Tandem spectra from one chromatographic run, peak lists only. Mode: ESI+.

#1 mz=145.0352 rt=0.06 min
mz  I
84.9598  11
97.0077  7
104.0085  4
121.9663  10
122.0193  100
145.0351  3

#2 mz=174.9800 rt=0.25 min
mz  I
70.0650  27
84.9603  21
151.9385  100

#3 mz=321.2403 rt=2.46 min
mz  I
57.9709  3
69.9963  4
164.1769  4
170.8576  4
274.8546  8
281.0515  15
283.0307  9
299.0613  94
308.1859  4
321.2392  100

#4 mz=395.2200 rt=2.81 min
mz  I
116.9720  30
145.0162  25
158.9952  36
173.0109  65
174.9902  55
177.0054  30
189.0059  65
313.1668  47
331.1788  100
349.1892  49

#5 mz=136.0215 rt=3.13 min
mz  I
70.9422  4
80.0624  3
91.0545  4
94.0651  4
94.9000  6
95.0606  3
136.0216  100

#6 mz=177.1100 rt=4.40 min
mz  I
82.9306  7
119.0499  7
135.0916  12
136.0867  29
137.0952  9
177.1140  100

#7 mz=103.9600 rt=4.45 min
mz  I
52.9715  2
53.8335  3
54.1308  2
55.1801  3
58.8261  3
59.1391  2
62.9295  100
91.8398  3
100.7955  3
101.1846  3

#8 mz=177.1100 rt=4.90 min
mz  I
124.9277  13
135.0916  65
136.0866  100
150.1033  17

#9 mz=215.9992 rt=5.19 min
mz  I
87.9771  100
173.9886  43

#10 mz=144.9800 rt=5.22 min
mz  I
62.9294  19
103.9556  14
121.9661  100
144.9822  5

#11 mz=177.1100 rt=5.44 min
mz  I
85.0896  23
135.0925  28
136.0871  100

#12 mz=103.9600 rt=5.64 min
mz  I
62.9294  100

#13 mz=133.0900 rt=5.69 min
mz  I
64.9276  100
89.0019  61
89.0598  46
90.0006  5
98.0073  17
99.0056  5
105.9542  6
110.0600  10
117.9595  17
123.9642  68

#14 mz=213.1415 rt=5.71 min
mz  I
60.0449  7
62.9985  6
96.9572  7
97.1009  8
129.0477  15
145.0431  17
170.1912  9
195.1322  12
213.1415  100

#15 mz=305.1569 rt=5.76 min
mz  I
87.9771  29
90.9766  5
91.0543  6
152.9650  5
167.9941  6
195.9708  5
212.2373  6
268.0241  3
305.1565  100

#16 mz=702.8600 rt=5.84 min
mz  I
90.9767  55
158.9642  64
184.0736  5
226.9516  100
294.9384  5
362.9271  10

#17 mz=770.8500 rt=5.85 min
mz  I
56.0745  2
90.9768  42
94.1321  3
123.1602  3
158.1418  3
158.9639  47
226.9516  100
362.9277  5
639.2974  3

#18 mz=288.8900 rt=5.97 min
mz  I
57.9353  63
225.8816  100
236.8958  55
237.8937  99
242.8719  50
243.8918  49
244.8887  67
264.8925  57
265.8753  59
266.8723  45

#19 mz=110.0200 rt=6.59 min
mz  I
69.9343  6
72.9373  3
77.9989  24
86.0065  2
87.0041  100
88.0042  13
90.9476  3
96.0093  6
97.0095  5

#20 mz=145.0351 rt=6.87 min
mz  I
60.9869  3
62.9294  8
84.9598  11
97.0074  5
103.9556  5
104.0084  4
118.9674  4
121.9661  47
122.0192  100
126.9555  6

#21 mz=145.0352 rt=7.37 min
mz  I
62.9295  3
78.9974  3
84.9598  12
97.0079  5
104.0087  4
121.9662  13
122.0193  100
126.9552  3
145.0358  3

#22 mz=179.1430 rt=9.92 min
mz  I
58.0656  6
84.9381  3
96.9379  3
119.0492  13
155.9749  19
156.9683  3
174.9850  18
179.1428  100

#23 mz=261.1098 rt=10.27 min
mz  I
84.9598  12
199.8915  6
233.9012  9
238.8770  27
256.8883  8
261.1093  100

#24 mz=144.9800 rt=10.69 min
mz  I
62.9294  19
103.9555  13
121.9661  100
144.9821  5

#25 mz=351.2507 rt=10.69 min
mz  I
56.9151  5
57.0703  8
57.9903  7
81.0700  13
95.0856  13
162.8824  8
351.2511  100

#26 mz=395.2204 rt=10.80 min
mz  I
116.9718  29
158.9955  26
173.0109  47
174.9900  53
177.0057  27
185.0109  20
189.0056  57
313.1661  49
331.1775  100
349.1898  37

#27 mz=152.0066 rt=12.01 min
mz  I
83.0603  5
88.0043  100
89.0020  20
97.0097  30
110.0600  5
110.0712  7
111.0202  32
115.9640  10
133.9748  16
135.0563  5

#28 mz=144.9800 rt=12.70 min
mz  I
62.9295  20
103.9556  15
121.9662  100
144.9823  5

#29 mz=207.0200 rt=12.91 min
mz  I
115.9641  100
116.9719  2
133.9747  20
148.0868  5
156.9902  4
165.1134  5
165.9917  5
184.0012  10
190.0963  4

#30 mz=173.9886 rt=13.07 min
mz  I
118.0654  16
118.9675  34
132.0806  100

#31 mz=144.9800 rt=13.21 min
mz  I
62.9294  20
103.9555  15
121.9661  100
144.9821  5

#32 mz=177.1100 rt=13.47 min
mz  I
135.0914  8
136.0871  24
177.1140  100

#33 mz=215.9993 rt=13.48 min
mz  I
50.9146  2
87.9770  100
97.1163  3
173.9886  53
179.1043  4

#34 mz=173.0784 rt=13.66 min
mz  I
58.9848  2
72.0443  1
87.9769  3
111.9606  1
118.9671  2
132.0805  3
173.0784  100

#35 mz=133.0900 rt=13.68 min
mz  I
64.9276  100
89.0019  72
89.0598  49
90.0007  11
98.0071  11
105.9537  6
110.0601  23
117.9596  23
118.9677  6
123.9644  97

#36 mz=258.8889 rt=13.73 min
mz  I
58.0655  12
62.0604  5
90.9767  100
189.0886  5

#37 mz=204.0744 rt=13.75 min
mz  I
72.9372  8
113.9637  100
122.0713  16
131.9740  25
154.9903  10
162.1026  11
163.0859  5
163.0982  9
186.1025  9
204.0749  15

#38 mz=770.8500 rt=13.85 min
mz  I
83.0143  4
90.9766  78
127.1245  4
133.1153  4
158.9641  75
226.9518  100
344.7979  4
362.9262  20
490.8341  4
601.1582  5

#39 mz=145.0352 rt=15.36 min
mz  I
84.9598  12
97.0074  6
104.0086  5
121.9661  12
122.0192  100
126.9557  2

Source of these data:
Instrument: Q Exactive
Run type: blank
Study: ABX 3D Mouse Plates 22-28
